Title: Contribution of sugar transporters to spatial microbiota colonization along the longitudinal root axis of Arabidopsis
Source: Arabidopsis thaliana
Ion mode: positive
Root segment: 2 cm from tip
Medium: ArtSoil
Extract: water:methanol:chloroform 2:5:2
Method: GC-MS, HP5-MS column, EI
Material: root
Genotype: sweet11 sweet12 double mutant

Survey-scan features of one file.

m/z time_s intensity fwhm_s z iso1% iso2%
235.0 1244 2.7e3 2 - - -
189.0 1244 2.2e3 2 - - -
195.0 1244 1.5e3 21 - - -
205.0 1244 1.3e4 2 - - -
133.0 1244 1.2e4 3 - - -
339.0 1244 1.1e4 2 1 37 -
145.1 1244 9.3e3 2 - - -
475.1 1244 8.7e3 2 1 45 -
461.0 1244 7.6e3 2 1 46 -
280.1 1244 6.0e3 2 - - -
206.1 1244 5.4e3 3 - - -
266.0 1244 5.3e3 2 - - -
248.9 1244 4.6e3 2 - - -
117.0 1244 4.4e3 3 - - -
384.9 1244 4.0e3 2 1 35 -
219.1 1244 3.7e3 2 - - -
473.1 1244 3.6e3 2 - - -
487.1 1244 3.3e3 2 - - -
323.0 1244 3.0e3 2 - - -
210.0 1244 3.0e3 3 - - -
285.0 1244 2.8e3 2 1 18 -
87.0 1244 2.7e3 2 - - -
563.1 1244 2.7e3 2 1 55 -
386.9 1244 2.1e3 2 1 41 28
132.0 1244 2.1e3 3 - - -
263.0 1244 2.0e3 1 - - -
161.0 1244 1.9e3 3 - - -
345.0 1244 1.8e3 2 - - -
203.0 1244 1.8e3 2 - - -
427.1 1244 1.7e3 2 - - -
397.0 1244 1.7e3 1 - - -
310.9 1244 1.4e3 2 - - -
399.0 1245 1.2e4 2 1 43 -
193.0 1245 7.0e3 3 - - -
413.1 1245 6.3e3 2 1 41 -
326.0 1245 6.3e3 2 - - -
459.0 1245 5.6e3 2 1 45 -
535.0 1245 5.3e3 2 1 51 -
353.1 1245 5.2e3 2 - - -
577.2 1245 4.6e3 2 1 60 -
192.0 1245 4.0e3 2 - - -
443.1 1245 2.9e3 2 1 46 -
462.9 1245 2.6e3 2 1 35 14
579.1 1245 2.2e3 2 1 53 -
537.0 1245 2.0e3 2 1 37 27
474.0 1245 1.9e3 2 - - -
383.0 1245 1.8e3 2 - - -
225.0 1245 1.7e3 2 1 18 -
549.0 1245 1.7e3 2 - - -
299.0 1245 1.6e3 2 1 25 -
177.9 1245 1.5e3 2 - - -
519.0 1245 1.4e3 1 1 49 -
489.1 1245 7.9e3 2 1 52 -
250.9 1245 4.4e3 2 1 26 -
491.1 1245 3.0e3 2 1 37 19
477.0 1245 3.0e3 2 1 32 23
533.0 1245 2.8e3 2 1 53 -
488.1 1245 1.8e3 2 - - -
193.9 1245 1.8e3 3 - - -
155.0 1245 1.5e3 3 - - -
445.1 1245 1.5e3 2 - - -
595.0 1245 1.4e3 2 1 46 30
249.9 1245 1.4e3 2 - - -
204.0 1251 3.0e3 2 - - -
361.1 1251 2.0e3 2 1 36 -
451.0 1259 2.7e3 2 - - -
373.0 1259 1.5e3 2 - - -
452.0 1259 1.4e3 1 1 48 -
156.0 1259 1.6e3 2 - - -
204.0 1263 3.1e3 2 - - -
197.0 1263 2.8e3 2 1 23 11
221.1 1266 1.2e4 2 1 26 19
295.1 1266 7.1e3 2 1 29 21
369.1 1266 4.4e3 2 1 35 28
154.1 1267 1.6e3 2 - - -
198.0 1267 1.4e3 2 - - -
201.2 1267 1.2e4 1 1 18 7
117.0 1267 6.7e3 2 - - -
213.1 1267 5.7e3 1 1 18 -
97.0 1267 5.3e3 2 - - -
71.1 1267 4.8e3 2 - - -
145.1 1267 4.6e3 2 - - -
85.1 1267 4.3e3 2 - - -
132.0 1267 3.7e3 2 - - -
159.0 1267 3.5e3 2 - - -
139.0 1267 3.2e3 2 - - -
112.1 1267 3.2e3 2 - - -
81.0 1267 3.1e3 2 - - -
70.0 1267 2.9e3 2 - - -
82.0 1267 2.8e3 2 - - -
109.1 1267 2.8e3 2 - - -
157.0 1267 2.8e3 1 - - -
172.0 1267 2.6e3 1 - - -
246.1 1267 2.5e3 2 - - -
215.1 1267 2.4e3 2 - - -
123.1 1267 2.3e3 2 - - -
266.1 1267 2.2e3 2 - - -
99.0 1267 2.0e3 2 - - -
173.0 1267 2.0e3 1 - - -
228.0 1267 1.8e3 1 - - -
231.1 1267 1.7e3 2 1 28 25
137.0 1267 1.7e3 2 - - -
356.1 1267 1.7e3 2 - - -
169.0 1267 1.4e3 2 - - -
341.2 1267 8.5e3 2 1 36 -
83.1 1267 6.1e3 2 - - -
357.3 1267 6.0e3 2 1 30 11
111.1 1267 5.9e3 2 - - -
129.0 1267 5.7e3 2 - - -
247.1 1267 5.7e3 1 1 22 -
95.1 1267 4.4e3 2 - - -
98.0 1267 3.9e3 2 - - -
143.0 1267 3.6e3 2 1 16 -
84.0 1267 3.1e3 2 - - -
156.0 1267 2.9e3 2 - - -
113.1 1267 2.8e3 2 - - -
91.0 1267 2.7e3 2 - - -
497.4 1267 2.4e3 1 1 28 -
325.2 1267 2.3e3 2 - - -
229.1 1267 2.1e3 2 - - -
154.0 1267 1.9e3 2 - - -
185.1 1267 1.8e3 1 - - -
170.0 1267 1.6e3 1 - - -
288.1 1267 1.6e3 2 1 22 -
138.0 1267 1.5e3 2 - - -
66.0 1267 2.0e3 89 - - -
204.1 1269 2.2e3 3 - - -
358.2 1271 2.4e3 3 - - -
201.1 1272 1.3e4 3 1 20 -
117.0 1272 8.0e3 3 - - -
83.1 1272 7.2e3 3 - - -
213.1 1272 6.5e3 2 1 23 -
159.0 1272 6.3e3 2 1 16 -
145.1 1272 5.9e3 2 - - -
98.1 1272 5.3e3 3 - - -
95.1 1272 5.3e3 3 - - -
143.0 1272 4.1e3 3 - - -
172.1 1272 3.8e3 2 - - -
82.0 1272 3.4e3 3 - - -
215.1 1272 3.3e3 3 1 19 -
170.0 1272 2.5e3 2 - - -
138.1 1272 1.8e3 2 - - -
110.1 1272 1.7e3 3 - - -
140.0 1272 1.6e3 2 - - -
128.0 1272 1.4e3 3 - - -
341.2 1272 1.2e4 3 1 28 -
69.0 1272 1.0e4 3 - - -
131.0 1272 7.8e3 2 - - -
97.1 1272 7.6e3 3 - - -
247.1 1272 6.0e3 2 1 26 -
85.1 1272 5.1e3 3 - - -
70.1 1272 4.5e3 2 - - -
231.1 1272 4.3e3 2 1 21 11
139.1 1272 4.3e3 3 - - -
246.1 1272 4.1e3 2 - - -
109.1 1272 3.5e3 3 - - -
228.1 1272 3.5e3 2 - - -
229.1 1272 3.5e3 3 - - -
113.1 1272 3.4e3 3 - - -
91.0 1272 3.3e3 3 - - -
169.1 1272 3.2e3 2 - - -
497.4 1272 2.7e3 3 1 39 9
67.0 1272 2.5e3 4 - - -
171.0 1272 2.4e3 3 - - -
125.0 1272 2.4e3 4 - - -
266.2 1272 2.3e3 3 - - -
146.0 1272 1.8e3 3 - - -
257.1 1272 1.5e3 2 1 26 19
68.0 1272 1.5e3 3 - - -
121.0 1272 1.4e3 4 - - -
230.1 1272 1.4e3 2 - - -
357.3 1272 9.0e3 3 - - -
129.0 1272 7.9e3 3 - - -
132.0 1272 5.3e3 3 - - -
173.0 1272 3.9e3 3 1 21 20
84.0 1272 3.3e3 3 - - -
99.1 1272 3.0e3 3 - - -
123.0 1272 2.6e3 3 - - -
154.1 1272 2.3e3 3 - - -
356.2 1272 1.9e3 3 - - -
115.9 1272 1.4e3 3 - - -
157.0 1272 3.2e3 3 - - -
137.1 1272 1.6e3 3 - - -
126.0 1272 1.9e3 4 - - -
130.0 1272 1.5e3 3 - - -
71.1 1273 6.8e3 3 - - -
268.2 1273 5.6e3 3 - - -
325.2 1273 3.0e3 3 - - -
111.1 1273 9.6e3 3 - - -
185.1 1273 7.9e3 2 1 18 12
156.0 1273 4.5e3 3 - - -
112.1 1273 4.3e3 3 - - -
324.2 1273 3.4e3 2 - - -
81.1 1273 3.3e3 3 - - -
414.3 1273 2.5e3 2 1 43 16
395.3 1273 2.5e3 2 1 31 -
118.0 1273 1.4e3 3 - - -
72.0 1273 1.7e3 3 - - -
155.0 1273 1.4e3 4 - - -
126.0 1288 2.0e3 8 - - -
145.0 1288 8.8e3 2 - - -
354.0 1288 2.9e3 2 - - -
323.0 1288 2.3e3 2 - - -
160.9 1288 2.2e3 2 - - -
533.0 1288 2.2e3 2 1 50 -
427.1 1288 2.0e3 2 - - -
383.0 1288 2.0e3 2 - - -
189.0 1288 1.7e3 3 - - -
155.9 1288 1.7e3 6 - - -
386.9 1288 1.6e3 2 1 39 -
549.0 1288 1.4e3 2 - - -
251.9 1288 1.4e3 2 - - -
279.0 1288 1.3e4 2 - - -
205.0 1288 1.1e4 2 - - -
399.0 1288 1.1e4 2 1 34 -
339.0 1288 9.8e3 2 - - -
475.0 1288 8.3e3 2 1 36 -
131.0 1288 7.6e3 2 - - -
461.0 1288 7.2e3 2 1 42 -
417.0 1288 7.2e3 2 1 30 15
489.1 1288 6.6e3 2 - - -
577.2 1288 6.1e3 2 - - -
206.1 1288 5.7e3 2 - - -
413.0 1288 5.6e3 2 1 43 -
353.1 1288 5.1e3 2 - - -
266.0 1288 5.1e3 2 - - -
249.0 1288 4.3e3 2 1 28 -
117.0 1288 4.0e3 2 - - -
340.0 1288 4.0e3 2 - - -
250.9 1288 3.9e3 2 - - -
219.1 1288 3.4e3 2 - - -
473.0 1288 3.4e3 2 1 37 -
579.2 1288 3.0e3 2 1 41 27
385.0 1288 2.9e3 2 - - -
487.1 1288 2.8e3 2 1 51 -
477.0 1288 2.8e3 2 1 36 26
87.0 1288 2.7e3 2 - - -
285.0 1288 2.6e3 2 1 17 -
462.9 1288 2.4e3 2 1 36 -
132.0 1288 2.2e3 3 - - -
563.1 1288 1.9e3 2 - - -
299.0 1288 1.6e3 2 1 32 21
263.0 1288 1.5e3 2 - - -
373.1 1288 1.4e3 1 1 37 16
280.1 1288 5.4e3 2 - - -
535.0 1288 4.6e3 2 1 40 -
459.0 1288 4.4e3 2 1 47 -
490.1 1288 3.9e3 1 - - -
578.2 1288 3.9e3 2 - - -
235.0 1288 2.7e3 2 - - -
491.1 1288 2.5e3 2 1 49 19
443.1 1288 2.4e3 2 1 45 -
225.0 1288 1.9e3 2 1 17 -
203.0 1288 1.7e3 2 - - -
537.0 1288 1.6e3 2 1 34 23
310.9 1288 1.5e3 2 - - -
456.9 1288 1.4e3 2 1 35 -
397.0 1288 1.4e3 2 - - -
155.0 1288 1.4e3 3 - - -
198.0 1297 1.4e3 2 - - -
197.0 1297 5.7e3 2 - - -
289.1 1297 1.6e3 2 1 31 -
217.1 1298 7.3e3 2 - - -
204.1 1298 4.7e3 2 - - -
129.0 1298 3.4e3 2 - - -
218.1 1298 2.7e3 2 - - -
318.1 1298 2.3e3 2 - - -
305.1 1298 1.7e3 2 1 33 29
259.0 1298 1.4e3 2 - - -
433.2 1298 1.4e3 2 - - -
221.1 1310 1.3e4 2 1 24 17
295.1 1310 7.0e3 2 1 29 24
369.1 1310 4.2e3 2 1 38 27
361.2 1317 1.2e4 2 1 33 19
129.0 1317 5.4e3 2 - - -
271.1 1317 4.5e3 2 1 29 18
243.1 1317 3.6e3 2 - - -
219.0 1317 2.4e3 2 - - -
169.0 1317 4.3e3 2 - - -
450.2 1317 2.1e3 2 - - -
309.0 1317 2.1e3 1 1 27 -
156.9 1317 1.7e3 2 - - -
319.1 1317 1.5e3 2 - - -
126.0 1319 1.5e3 3 - - -
87.0 1319 1.6e3 14 - - -
318.1 1320 4.0e3 2 - - -
243.1 1320 2.6e3 2 - - -
169.0 1320 2.3e3 2 - - -
231.1 1320 2.1e3 2 - - -
320.1 1320 1.6e3 2 - - -
129.0 1320 7.3e3 2 - - -
103.0 1320 5.9e3 3 - - -
361.2 1320 5.5e3 2 - - -
218.1 1320 5.5e3 2 - - -
230.1 1320 4.1e3 2 - - -
319.1 1320 3.7e3 2 - - -
293.1 1320 2.8e3 2 1 26 -
189.0 1320 2.7e3 2 - - -
362.1 1320 2.4e3 2 - - -
143.0 1320 1.9e3 2 - - -
130.0 1320 1.4e3 2 - - -
291.1 1320 1.4e3 2 1 32 -
433.2 1320 4.3e3 2 1 40 29
305.1 1320 4.1e3 2 - - -
219.0 1320 2.6e3 2 - - -
190.0 1320 1.6e3 2 - - -
306.1 1320 1.7e3 2 - - -
203.0 1320 1.6e3 2 - - -
156.0 1322 1.6e3 27 - - -
206.0 1324 1.9e3 2 - - -
66.1 1325 1.7e3 2 - - -
129.0 1329 3.7e3 2 - - -
169.0 1329 2.2e3 2 - - -
361.2 1329 5.8e3 2 1 36 16
204.0 1329 2.8e3 3 - - -
243.0 1329 2.2e3 2 1 22 -
354.2 1329 9.9e3 2 - - -
217.1 1329 9.0e3 2 - - -
117.0 1329 4.5e3 3 - - -
271.0 1329 2.7e3 2 1 28 -
218.1 1329 2.7e3 2 - - -
450.2 1329 1.9e3 2 - - -
126.0 1329 1.9e3 13 - - -
225.0 1329 1.6e3 2 1 19 -
299.0 1329 1.5e3 2 1 27 -
344.9 1329 1.5e3 2 - - -
279.1 1329 1.1e4 2 - - -
339.0 1329 9.6e3 2 - - -
145.1 1329 6.8e3 2 - - -
403.0 1329 5.8e3 2 1 30 -
475.0 1329 5.6e3 2 1 49 -
206.1 1329 5.4e3 3 - - -
219.1 1329 4.4e3 2 - - -
250.9 1329 3.7e3 3 - - -
443.1 1329 2.6e3 2 1 41 -
235.0 1329 2.6e3 2 - - -
323.0 1329 2.4e3 2 - - -
383.0 1329 1.8e3 2 1 38 -
537.0 1329 1.6e3 2 1 29 16
155.0 1329 1.5e3 5 - - -
325.0 1329 1.2e4 2 1 34 -
205.0 1329 1.0e4 2 - - -
399.0 1329 8.2e3 2 1 41 -
131.0 1329 7.6e3 3 - - -
280.1 1329 6.3e3 2 - - -
489.1 1329 5.8e3 2 - - -
577.2 1329 5.7e3 2 1 59 -
413.1 1329 5.4e3 2 1 41 -
340.0 1329 4.3e3 2 - - -
353.1 1329 4.2e3 2 - - -
459.0 1329 3.5e3 2 1 46 -
490.1 1329 3.3e3 2 - - -
462.0 1329 2.9e3 2 - - -
473.0 1329 2.5e3 2 1 48 -
285.0 1329 2.3e3 2 1 20 -
384.9 1329 2.3e3 2 - - -
487.1 1329 2.2e3 2 - - -
132.0 1329 2.1e3 3 - - -
533.0 1329 2.0e3 2 1 48 -
125.0 1329 1.9e3 22 - - -
563.1 1329 1.9e3 2 1 51 -
427.1 1329 1.9e3 2 - - -
203.0 1329 1.9e3 2 - - -
463.0 1329 1.7e3 2 1 50 21
263.0 1329 1.6e3 2 1 29 -
311.0 1329 1.5e3 3 - - -
549.1 1329 1.5e3 2 1 44 -
373.0 1329 1.4e3 2 1 27 -
461.0 1330 5.8e3 2 - - -
87.0 1330 2.8e3 3 - - -
579.2 1330 2.4e3 2 1 47 20
491.1 1330 2.3e3 2 1 30 15
477.0 1330 2.2e3 2 - - -
536.0 1330 2.1e3 2 - - -
386.9 1330 1.4e3 2 1 38 -
97.0 1330 3.8e3 41 - - -
535.0 1330 3.4e3 2 - - -
249.9 1330 1.5e3 4 - - -
111.0 1330 2.0e3 58 - - -
151.0 1331 1.4e3 8 - - -
156.0 1332 2.0e3 25 - - -
257.0 1333 1.4e3 2 - - -
257.1 1333 2.2e3 2 1 22 -
197.0 1335 1.9e3 13 - - -
66.1 1337 1.6e3 2 - - -
183.1 1344 1.5e3 2 - - -
315.1 1344 2.7e3 2 1 26 17
221.1 1353 1.2e4 2 1 24 19
295.1 1354 6.0e3 2 - - -
296.0 1354 2.5e3 2 - - -
297.0 1354 1.7e3 2 - - -
369.1 1354 3.5e3 2 1 38 29
134.0 1361 4.9e3 2 - - -
165.1 1362 2.3e3 3 - - -
361.1 1365 1.5e3 2 - - -
66.1 1370 1.4e3 2 - - -
270.0 1372 1.9e3 4 - - -
413.1 1373 3.0e3 2 - - -
219.0 1373 2.6e3 3 - - -
87.0 1373 2.3e3 4 - - -
